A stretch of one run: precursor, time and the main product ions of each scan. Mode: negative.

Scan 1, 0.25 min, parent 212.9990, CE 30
128.009 999
118.923 957
168.989 309
180.907 174
112.985 137
80.916 117
78.918 107
162.007 66
99.925 65
121.121 53

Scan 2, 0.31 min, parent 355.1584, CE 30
116.927 999
355.158 912
211.760 836
211.775 811
211.787 314
128.851 209
271.937 208
134.108 207
161.969 199
55.999 186
60.045 184

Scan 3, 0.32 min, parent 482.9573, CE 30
237.256 999
375.255 904
60.084 853
128.077 725

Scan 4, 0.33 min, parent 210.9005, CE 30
178.910 999
112.985 115
210.901 89

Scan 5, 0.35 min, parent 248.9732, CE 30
248.973 999
249.003 8
248.942 6
249.045 6

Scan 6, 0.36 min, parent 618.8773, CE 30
210.054 999
62.093 64
270.216 61
162.081 60
613.056 59
87.932 55
457.770 55
249.170 53

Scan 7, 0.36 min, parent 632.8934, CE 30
115.919 999
100.933 543
380.221 518
521.036 492
91.980 428
202.007 424
80.077 397

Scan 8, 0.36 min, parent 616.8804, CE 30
158.974 999
115.920 944
100.932 721
162.087 657
381.084 624
529.359 601
610.146 592
107.053 553
362.862 513
73.077 504

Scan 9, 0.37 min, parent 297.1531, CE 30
297.153 999
210.062 457
210.044 95
262.026 38
112.097 36
57.016 35
84.030 34
96.071 29
69.971 28

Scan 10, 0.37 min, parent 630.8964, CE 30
210.189 999
210.176 459
115.920 219
210.198 203
100.933 144
595.398 104
416.900 95
516.401 94
115.915 89
85.108 88
398.802 87
546.977 86
105.039 84

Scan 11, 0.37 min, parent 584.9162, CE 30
210.193 999
210.180 258
115.920 121
125.157 79
110.926 74
180.928 72
51.941 72
84.881 71
283.227 71
495.352 71
187.005 69

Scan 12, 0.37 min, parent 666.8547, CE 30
100.933 999
115.920 655
158.975 602
560.989 583
482.726 465
378.186 439
237.043 390
126.927 387
139.089 356

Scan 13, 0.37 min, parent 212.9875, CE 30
128.009 999
118.923 669
168.989 272
180.906 214
112.984 184
78.918 78
80.916 61
133.928 58
92.099 57
68.995 56
146.008 55
198.164 47

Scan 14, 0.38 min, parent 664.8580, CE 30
115.920 999
100.933 737
158.974 579
469.210 405
107.031 377
554.615 335
190.094 314
174.850 304

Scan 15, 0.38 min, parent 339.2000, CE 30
339.200 999
210.151 486
210.138 376
116.927 62
98.853 57
155.178 53

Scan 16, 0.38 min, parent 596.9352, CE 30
342.361 999
313.004 982
224.076 938
190.002 916
145.960 916
86.059 879
69.037 855
206.819 850

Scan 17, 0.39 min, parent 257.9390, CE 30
257.939 999
128.009 33
99.925 24
56.013 20
52.988 19
191.110 19
65.034 19

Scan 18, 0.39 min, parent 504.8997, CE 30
443.001 999
276.265 908
187.851 890
151.000 851

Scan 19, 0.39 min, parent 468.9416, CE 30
62.017 999
415.278 991
152.996 980
68.078 958
156.912 937
86.084 913
57.028 850
108.937 828

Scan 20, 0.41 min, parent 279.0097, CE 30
210.095 999
128.009 668
210.107 128
233.258 65
157.930 64
265.012 64
51.894 61
162.073 61
111.947 60

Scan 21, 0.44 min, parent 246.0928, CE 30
99.925 999
158.974 612
116.928 537
100.932 521
103.928 351
181.106 350
166.963 350
192.771 324
175.791 293

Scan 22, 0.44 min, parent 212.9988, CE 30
128.009 999
168.989 343
118.923 310
112.984 235
180.907 225
80.916 92
166.993 63
178.096 46
65.881 42

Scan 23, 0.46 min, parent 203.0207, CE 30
161.010 999
160.892 158
99.925 109
160.015 96
184.213 75
108.049 71
136.075 68
82.916 65

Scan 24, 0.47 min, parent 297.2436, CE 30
297.243 999
89.928 144
224.771 134
163.812 133
192.058 126
57.994 124
169.124 119

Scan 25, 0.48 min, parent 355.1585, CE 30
355.157 999
211.767 731
116.927 675
211.783 418
99.925 233
284.844 199
295.863 182
50.962 180
161.914 180
232.867 179
170.881 173
76.049 167

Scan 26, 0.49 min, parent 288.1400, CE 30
245.085 999
212.758 749
112.985 496
202.030 332
238.878 320
218.203 285
215.845 257
171.851 247
60.041 238
95.906 237

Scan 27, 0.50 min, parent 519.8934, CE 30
61.987 999
338.778 606
450.024 586
64.091 575
86.976 533
50.077 498

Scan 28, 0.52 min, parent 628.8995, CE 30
210.051 999
210.070 343
210.034 339
455.978 193
210.014 186
68.906 172
352.987 166
161.946 165
199.777 162
60.984 161
182.222 155
79.112 155

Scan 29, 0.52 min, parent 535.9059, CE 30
221.222 999
162.033 953
231.956 891
398.695 875
61.987 815
69.062 799

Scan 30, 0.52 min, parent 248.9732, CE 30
248.973 999
214.402 11
112.984 7

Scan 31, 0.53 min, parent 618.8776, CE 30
210.057 999
137.117 61
60.008 58
384.306 57
613.161 57
115.920 57
162.183 54
406.915 52

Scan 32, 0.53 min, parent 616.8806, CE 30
115.920 999
100.933 695
158.974 619
403.169 424
463.286 359
188.140 339
585.394 322
94.067 312
50.925 305
126.004 296

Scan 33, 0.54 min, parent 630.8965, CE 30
158.975 999
100.933 804
115.920 738
300.051 650
387.289 633
64.077 555
160.874 552
474.226 527
78.111 503

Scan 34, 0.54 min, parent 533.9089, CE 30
61.987 999
318.118 482
132.061 397
137.007 383
69.943 358
400.974 355
231.188 342
68.091 340
154.857 324
51.976 313
116.849 298

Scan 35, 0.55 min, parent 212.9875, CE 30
128.009 999
210.191 547
168.989 238
118.923 187
180.907 180
112.985 113
166.993 49

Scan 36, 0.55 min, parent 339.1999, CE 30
339.200 999
214.403 229
302.598 116
52.336 90
256.106 66
78.314 60
83.213 59
180.579 58
55.041 54
52.367 51
63.305 50
104.818 50
51.514 48
62.201 46

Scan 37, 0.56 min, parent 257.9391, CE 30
257.939 999
128.009 70
51.935 32
53.910 30
134.030 28

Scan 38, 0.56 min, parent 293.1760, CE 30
221.154 999
236.105 953
293.178 535
274.882 308
112.984 234
220.146 225
166.981 212
162.083 205
162.921 193
190.067 190
52.074 190
130.158 175

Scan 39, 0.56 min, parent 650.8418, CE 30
115.920 999
158.974 754
100.932 419
94.079 382
73.006 379
122.955 367
144.017 357
95.065 340

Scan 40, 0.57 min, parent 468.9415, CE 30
448.774 999
58.996 980
215.141 836
164.045 810
218.797 798
394.270 787
177.030 739
283.845 706

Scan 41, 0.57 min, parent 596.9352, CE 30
100.933 999
257.176 851
404.289 810
182.047 803
115.920 789
118.082 774
156.902 754
86.898 695
157.803 692

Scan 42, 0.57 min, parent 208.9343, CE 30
176.915 999
162.069 786
112.984 700
59.051 648
131.117 579
78.107 522
80.037 521

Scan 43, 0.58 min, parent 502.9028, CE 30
281.082 999
317.358 908
180.841 844
226.209 843
201.212 842
257.157 841
56.979 791

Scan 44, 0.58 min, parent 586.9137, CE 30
115.919 999
70.032 819
343.711 802
96.043 779
89.121 723
164.858 712

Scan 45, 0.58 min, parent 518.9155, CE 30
212.935 999
212.925 265
162.095 205
491.388 179
333.168 153
162.104 149
63.885 142
190.036 140
148.194 130
71.982 129

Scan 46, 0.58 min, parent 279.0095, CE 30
128.009 999
162.091 127
87.056 125
162.082 111
113.903 102
177.211 100
232.925 99
199.854 98
164.160 96
84.903 96
196.185 94
104.020 86

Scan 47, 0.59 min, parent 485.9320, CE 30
61.987 999
173.903 385
162.098 381
176.029 356
96.023 341
218.216 333

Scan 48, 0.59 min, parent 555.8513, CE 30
61.987 999
227.050 502
102.069 469
465.545 428
198.051 418
381.085 415
236.916 409
61.950 393
449.211 392
202.192 381

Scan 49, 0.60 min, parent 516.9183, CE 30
210.234 999
210.245 952
210.220 237
210.259 196
130.037 165
110.051 134
405.170 129
114.896 124
95.048 120
59.081 120
82.020 106

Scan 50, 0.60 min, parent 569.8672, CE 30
61.987 999
131.850 440
368.213 428
96.026 393

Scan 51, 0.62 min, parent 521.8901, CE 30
61.987 999
225.218 308
140.000 290
250.289 267
182.020 260

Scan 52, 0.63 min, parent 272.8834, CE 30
116.928 999
272.883 237
213.030 112
254.873 106
240.871 100
213.047 59
64.048 59
189.003 58
130.142 57
234.976 55

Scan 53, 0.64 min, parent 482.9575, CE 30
210.653 999
210.637 492
302.595 390
210.626 219
214.410 215
214.400 183
214.419 141
136.596 140
92.288 131
74.224 128
63.320 127
97.765 125
161.973 124
333.396 123
133.654 122
68.865 121
132.909 121
77.603 119

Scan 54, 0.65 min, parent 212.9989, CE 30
128.009 999
168.989 248
118.923 197
180.907 140
112.985 131
166.993 81

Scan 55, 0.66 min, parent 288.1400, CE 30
210.197 999
245.085 320
210.186 173
202.848 66
93.078 66
110.952 63

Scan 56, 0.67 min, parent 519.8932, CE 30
61.987 999
353.962 246
286.346 230
197.184 202
100.119 195

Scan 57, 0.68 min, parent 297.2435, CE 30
297.243 999
257.823 147
244.968 129
138.939 124
152.892 117
109.938 117
128.027 117
122.058 116
63.944 111

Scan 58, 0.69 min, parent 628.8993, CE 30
210.052 999
210.070 343
210.035 205
452.453 188
346.669 174
512.274 170
406.308 168
238.754 164
227.063 163
80.910 157
518.841 149
620.678 146
259.827 139
117.141 129

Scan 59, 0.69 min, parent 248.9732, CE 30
248.973 999
112.985 8
162.094 5
175.157 5

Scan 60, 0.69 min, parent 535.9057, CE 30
61.987 999
359.283 350
301.083 338
193.066 300
174.853 294

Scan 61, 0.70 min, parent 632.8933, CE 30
210.052 999
210.032 570
115.920 441
126.987 233
466.998 223
64.885 207
194.087 204
215.157 203
442.449 202
210.075 200
210.092 193
100.933 193
74.058 191
253.092 189
139.819 188

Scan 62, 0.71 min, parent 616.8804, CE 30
115.920 999
158.975 997
76.101 353
255.881 343
400.054 327
280.891 326
589.275 324
224.933 311
170.138 300
73.060 299
79.900 297
50.019 269
50.021 267

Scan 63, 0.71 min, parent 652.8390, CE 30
210.076 999
210.089 597
115.920 418
158.975 270
210.096 220
100.933 165
70.892 118
141.008 117
194.993 111
203.185 110
335.930 107
595.043 105
389.680 104
385.966 100
167.035 98
241.731 92

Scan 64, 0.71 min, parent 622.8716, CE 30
524.281 999
275.069 978
577.493 977
163.973 929
210.073 918
207.946 914
129.917 877
112.913 816
57.896 779

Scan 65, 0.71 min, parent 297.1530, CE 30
297.153 999
210.065 473
69.923 32
60.022 29
150.193 27
84.867 26

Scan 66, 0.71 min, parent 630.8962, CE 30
115.920 999
210.062 886
289.160 658
319.750 657
628.828 620
100.933 604
559.571 596
231.017 587
247.771 569
209.773 554
52.057 535
68.085 508
98.132 471

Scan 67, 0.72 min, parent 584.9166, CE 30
210.197 999
158.975 76
115.920 71
129.049 70
446.347 68
306.254 66
61.986 61
121.889 56

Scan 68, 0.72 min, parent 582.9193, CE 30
115.920 999
162.083 748
167.007 673
268.284 648
191.806 609
79.100 574

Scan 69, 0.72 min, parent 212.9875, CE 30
128.009 999
168.989 310
112.984 283
118.923 219
180.907 190

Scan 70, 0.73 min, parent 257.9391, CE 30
257.939 999
128.009 57
202.016 34

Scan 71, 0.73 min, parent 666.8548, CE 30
115.920 999
158.975 509
100.933 426
203.046 285
184.120 223
144.920 200
137.878 193

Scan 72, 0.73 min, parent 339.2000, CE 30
339.200 999
162.057 53
162.048 46
105.020 45
115.103 43

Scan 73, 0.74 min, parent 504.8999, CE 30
254.128 999
174.863 973
82.921 889
65.012 784

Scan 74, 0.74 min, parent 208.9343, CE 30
121.028 999
96.959 577
184.158 527
108.897 509
67.935 500
139.839 495
56.976 479
178.059 447

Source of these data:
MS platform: Thermo Q Exactive HF-X Orbitrap
Method: reversed phase C30, polarity switching
Run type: pooled QC
Sample: sample source: Plasma VLDL Fraction; sec fraction: QC Pool; material: Blood (plasma); chromatography: Reversed phase; Thermo Accucore C30 (150 x 2.1 mm, 2.6 µm)
Study: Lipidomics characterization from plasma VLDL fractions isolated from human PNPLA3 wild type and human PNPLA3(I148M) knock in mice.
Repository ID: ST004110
